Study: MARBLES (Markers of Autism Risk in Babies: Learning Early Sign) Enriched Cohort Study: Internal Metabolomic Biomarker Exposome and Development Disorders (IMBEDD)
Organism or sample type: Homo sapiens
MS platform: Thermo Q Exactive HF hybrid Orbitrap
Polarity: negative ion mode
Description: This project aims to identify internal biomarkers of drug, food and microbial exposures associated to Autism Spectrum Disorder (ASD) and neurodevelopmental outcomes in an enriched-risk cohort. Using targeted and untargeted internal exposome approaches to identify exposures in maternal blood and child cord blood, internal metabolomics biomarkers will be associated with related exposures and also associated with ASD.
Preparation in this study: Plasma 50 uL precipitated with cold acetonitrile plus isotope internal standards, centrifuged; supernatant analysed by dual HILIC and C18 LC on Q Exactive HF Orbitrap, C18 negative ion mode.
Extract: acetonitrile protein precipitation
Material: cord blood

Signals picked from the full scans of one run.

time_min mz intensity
1.63 511.274 4.8e5
1.63 256.920 1.4e5
1.63 477.323 1.2e5
1.63 237.150 8.6e4
1.63 325.203 6.5e4
1.63 216.898 6.0e4
1.63 435.276 3.2e4
1.63 98.967 3.1e4
1.63 164.965 2.6e4
1.63 145.038 2.5e4
1.63 431.317 5.9e5
1.63 117.208 1.7e5
1.63 194.937 8.0e4
1.63 117.230 6.5e4
1.64 200.924 1.2e5
1.64 266.893 5.1e4
1.64 527.305 3.4e4
1.64 389.270 3.3e4
1.64 117.167 2.9e4
1.64 320.844 2.2e4
1.64 117.207 1.9e5
1.64 499.311 1.1e5
1.64 349.148 7.4e4
1.64 473.232 6.7e4
1.64 96.978 6.6e4
1.64 535.310 4.2e4
1.64 391.286 3.5e4
1.64 462.964 3.3e4
1.64 136.041 2.9e4
1.64 315.197 2.4e4
1.64 507.333 2.3e4
1.64 437.291 7.2e4
1.64 313.181 5.1e4
1.65 142.991 4.8e4
1.65 430.305 3.6e4
1.65 337.239 3.3e4
1.65 339.164 3.3e4
1.65 283.155 3.2e4
1.65 142.983 1.0e5
1.65 117.189 5.6e4
1.66 117.210 1.5e5
1.66 216.919 2.7e4
1.66 265.181 2.6e4
1.66 511.311 2.3e4
1.66 311.223 3.2e5
1.66 197.155 2.8e5
1.66 267.197 1.4e5
1.66 429.302 1.1e5
1.66 584.261 1.1e5
1.66 357.229 7.9e4
1.66 243.160 5.9e4
1.66 239.166 2.9e4
1.66 177.165 2.8e4
1.66 94.998 2.7e4
1.66 335.223 2.6e4
1.67 210.914 7.2e4
1.67 150.947 5.2e4
1.67 221.155 4.7e4
1.67 117.168 2.7e4
1.68 583.258 3.1e5
1.68 243.197 1.2e5
1.68 291.125 5.6e4
1.68 585.264 3.3e4
1.68 309.208 3.8e4
1.68 315.255 4.0e5
1.68 204.914 1.4e5
1.68 335.048 2.3e4
1.69 144.955 1.8e5
1.69 294.876 4.5e4
1.69 316.941 2.4e4
1.69 182.932 2.3e4
1.69 158.970 2.3e4
1.69 316.876 2.2e4
1.69 172.958 4.8e5
1.69 141.986 1.5e5
1.69 117.210 1.4e5
1.69 288.875 8.1e4
1.69 350.211 7.7e4
1.69 117.231 7.4e4
1.69 499.291 6.4e4
1.69 333.117 4.5e4
1.69 291.197 2.8e4
1.69 185.155 2.7e4
1.69 338.858 2.4e4
1.69 293.213 2.3e4
1.70 200.924 1.2e5
1.70 166.937 6.0e4
1.70 389.198 4.3e4
1.70 238.901 3.3e4
1.70 577.376 3.0e4
1.70 282.888 2.9e4
1.70 117.211 1.8e5
1.70 117.190 6.6e4
1.70 212.874 4.0e4
1.70 278.846 3.1e4
1.70 94.998 2.9e4
1.70 350.876 2.8e4
1.71 498.298 3.9e5
1.71 117.234 4.1e4
1.71 468.837 2.9e4
1.71 156.999 2.6e4
1.71 244.914 2.4e4
1.71 204.914 1.6e5
1.71 220.888 1.0e5
1.71 95.980 9.8e4
1.71 359.126 4.3e4
1.71 214.940 2.7e4
1.71 206.929 2.1e5
1.71 116.960 7.7e4
1.71 117.232 6.8e4
1.71 120.039 2.7e4
1.72 271.228 1.0e5
1.72 142.983 9.5e4
1.72 178.963 9.2e4
1.72 254.875 3.0e4
1.72 307.192 7.2e4
1.72 353.198 3.2e4
1.72 89.030 2.9e4
1.72 94.964 2.9e4
1.72 328.868 2.8e4
1.72 173.963 2.8e4
1.73 116.929 2.0e5
1.73 117.231 7.3e4
1.73 117.189 5.7e4
1.73 164.965 3.1e4
1.73 236.861 2.2e4
1.73 117.210 1.4e5
1.73 122.025 2.7e4
1.74 142.975 2.1e5
1.75 295.228 2.6e4
1.75 144.976 1.7e5
1.75 142.983 8.6e4
1.75 468.834 2.6e4
1.75 89.030 2.4e4
1.75 404.826 2.3e4
1.76 204.914 1.6e5
1.76 200.924 9.2e4
1.77 304.870 3.8e4
1.77 117.190 3.8e4
1.78 117.210 1.4e5
1.79 117.211 1.2e5
1.79 117.190 4.9e4
1.79 260.880 4.7e4
1.79 184.947 4.3e4
1.79 496.282 3.8e4
1.80 117.216 2.7e4
1.80 317.213 2.5e4
1.80 495.279 1.2e5
1.80 372.858 2.8e4
1.81 204.914 1.6e5
1.81 117.212 1.2e5
1.81 250.919 4.3e4
1.81 150.963 3.5e4
1.81 172.929 5.1e4
1.81 269.176 2.8e4
1.81 138.971 2.5e4
1.82 117.235 4.8e4
1.82 314.123 3.5e4
1.82 200.924 9.7e4
1.82 196.900 5.9e4
1.82 204.914 1.7e5
1.82 117.211 1.3e5
1.82 142.983 8.0e4
1.82 117.232 4.9e4
1.83 134.973 2.4e5
1.83 168.952 1.3e5
1.83 117.192 4.4e4
1.83 137.036 2.4e4
1.83 117.213 1.1e5
1.83 142.996 2.3e4
1.84 180.973 1.2e5
1.84 142.983 9.1e4
1.84 326.852 3.1e4
1.85 118.952 5.6e4
1.85 117.189 2.7e4
1.85 141.986 1.3e5
1.85 117.233 6.3e4
1.85 117.191 5.2e4
1.85 132.955 2.5e4
1.86 200.924 8.7e4
1.87 204.914 1.6e5
1.87 117.215 3.1e4
1.87 182.968 2.5e4
1.87 117.217 2.2e4
1.88 117.211 1.4e5
1.88 100.986 1.4e5
1.88 200.924 9.0e4
1.88 117.232 5.8e4
1.88 117.190 5.1e4
1.89 468.839 2.4e4
1.89 144.976 1.5e5
1.89 142.983 6.9e4
1.89 142.975 1.4e5
1.91 351.164 1.4e5
1.91 142.983 7.4e4
1.91 117.190 4.9e4
1.92 117.211 1.1e5
1.92 204.914 1.6e5
1.93 144.976 1.4e5
1.93 117.215 2.3e4
1.93 117.213 1.0e5
1.93 352.168 3.6e4
1.94 142.975 1.4e5
1.94 96.960 1.1e5
1.94 200.924 7.9e4
1.95 144.976 1.5e5
1.95 117.211 1.3e5
1.95 142.983 7.9e4
1.95 117.232 5.7e4
1.95 376.227 1.3e5
1.95 117.190 4.6e4
1.96 200.924 7.3e4
1.97 117.213 1.1e5
1.97 194.906 9.7e4
1.97 391.213 3.5e4
1.98 117.213 1.1e5
1.98 431.317 3.0e4
1.98 142.983 8.0e4
1.99 117.211 1.2e5
1.99 377.230 3.0e4
2.00 144.976 1.5e5
2.01 144.955 1.1e5
2.01 117.233 5.4e4
2.01 117.191 4.6e4
2.01 180.973 1.0e5
2.01 117.209 9.3e4
2.01 117.208 4.3e4
2.02 117.211 1.1e5
2.02 117.232 4.7e4
2.03 313.120 1.8e5
2.03 223.171 8.4e4
2.03 178.934 2.8e4
2.04 194.906 1.3e5
2.04 115.040 1.2e5
2.05 204.914 1.7e5
2.05 142.983 7.1e4
2.06 375.218 5.9e4
2.06 295.228 3.1e4
2.06 117.212 1.2e5
2.06 180.973 9.9e4
2.06 142.983 6.6e4
2.06 117.191 4.1e4
2.07 117.213 1.3e5
2.07 117.233 5.7e4
2.07 144.976 1.6e5
2.07 204.914 1.5e5
2.07 117.192 4.5e4
2.08 272.922 2.2e4
2.08 265.148 4.5e4
2.09 117.213 1.2e5
2.09 117.234 4.9e4
2.09 117.192 4.7e4
2.09 89.019 2.7e4
2.10 89.030 3.1e4
2.11 144.976 1.6e5
2.11 142.983 8.0e4
2.11 388.852 3.3e4
2.13 117.214 8.4e4
2.13 204.914 1.5e5
2.14 144.955 9.4e4
2.14 200.924 6.4e4
2.14 117.233 4.4e4
2.14 429.302 2.6e4
2.15 204.914 1.6e5
2.15 134.895 3.8e4
2.16 117.212 1.3e5
2.17 144.976 1.5e5
2.17 117.234 4.7e4
2.17 142.983 7.0e4
2.18 288.896 3.9e4
2.18 117.235 5.1e4
2.19 117.214 1.3e5
2.19 144.955 8.4e4
2.20 144.976 1.5e5
2.20 117.194 3.7e4
2.21 117.237 4.8e4
2.21 126.905 2.2e4
2.21 166.994 5.4e4
2.21 117.234 5.3e4
2.22 117.214 1.2e5
2.22 141.986 1.2e5
2.22 117.195 3.8e4
2.23 272.901 1.0e5
2.23 89.019 3.0e4
2.23 144.955 9.5e4
2.23 200.174 2.5e4
2.24 117.217 2.9e4
2.24 199.171 1.8e5
2.24 117.233 4.7e4
2.25 117.212 1.2e5
2.25 117.191 4.4e4
2.25 468.846 2.3e4
2.25 141.986 1.1e5
2.26 117.214 7.3e4
2.26 144.976 1.6e5
2.26 142.983 7.2e4
2.27 117.232 5.1e4
2.28 266.914 3.0e4
2.28 117.214 9.3e4
2.28 142.983 7.2e4
2.28 117.233 4.3e4
2.28 117.191 3.9e4
2.29 117.211 6.7e4
2.30 204.914 1.4e5
2.30 244.906 8.1e4
2.31 117.235 4.9e4
2.31 117.192 3.7e4
2.31 117.213 1.1e5
2.31 117.193 4.0e4
2.31 89.019 3.0e4
2.32 117.215 6.8e4
2.32 142.983 6.5e4
2.32 534.985 3.9e4
2.32 184.968 3.3e4
2.33 117.214 1.2e5
2.33 117.235 5.0e4
2.33 182.989 2.8e4
2.34 117.211 5.7e4
2.34 117.232 2.6e4
2.34 188.940 7.8e4
2.34 168.973 5.7e4
2.35 117.233 4.9e4
2.35 117.208 2.3e4
2.35 356.884 2.5e4
2.35 234.924 9.2e4
2.36 117.192 4.5e4
2.37 117.210 4.6e4
2.38 117.234 5.0e4
2.38 144.976 1.6e5
2.38 298.185 3.2e4
2.39 204.914 1.3e5
2.39 312.894 3.4e4
2.40 180.927 5.7e4
2.40 264.888 2.7e4
2.42 284.223 5.2e4
2.42 117.235 4.3e4
2.42 117.213 1.2e5
2.43 204.914 1.5e5
2.43 142.983 7.1e4
2.43 180.973 1.1e5
2.44 262.872 4.3e4
2.44 162.960 7.8e4
2.45 221.053 3.6e4
2.45 117.236 2.3e4
2.47 180.973 1.0e5
2.47 475.307 5.2e4
2.47 89.030 2.8e4
2.47 144.976 1.5e5
2.47 297.153 2.5e4
2.48 204.914 1.3e5
2.48 117.212 1.2e5
2.48 117.192 3.8e4
2.49 117.210 1.1e5
2.49 117.232 4.9e4
2.49 117.213 1.2e5
2.50 142.950 4.1e4
2.51 310.878 5.2e4
2.51 218.964 1.3e5
2.52 498.931 3.2e4
2.52 190.955 1.8e5
2.52 206.929 1.4e5
2.52 117.232 5.2e4
2.52 195.906 3.6e4
2.52 272.883 2.3e4
2.52 296.920 3.0e4
2.53 144.976 1.4e5
2.53 117.190 4.5e4
2.53 429.302 3.9e4
2.53 117.210 9.9e4
2.54 117.212 1.2e5
2.54 258.943 4.1e4
2.54 294.904 3.2e4
2.55 117.232 4.7e4
2.55 293.213 5.5e4
2.55 340.250 2.7e4
2.56 117.212 1.2e5
2.56 495.279 6.7e4
2.56 173.958 5.5e4
2.56 117.192 4.2e4
2.56 206.950 3.7e4
2.56 372.879 3.3e4
2.57 256.927 8.2e4
2.57 194.906 2.0e5
2.57 287.223 3.9e4
2.57 272.922 2.6e4
2.57 479.284 2.5e4
2.58 117.214 1.1e5
2.58 344.227 5.5e4
2.58 468.845 2.2e4
2.59 117.233 5.4e4
2.59 142.983 7.7e4
2.60 117.191 4.3e4
2.61 228.932 7.6e4
2.61 569.274 7.0e4
2.61 246.898 3.6e4
2.61 117.216 3.1e4
2.61 156.955 2.6e4
2.62 204.971 2.4e4
2.62 194.940 3.6e4
2.63 184.950 6.2e4
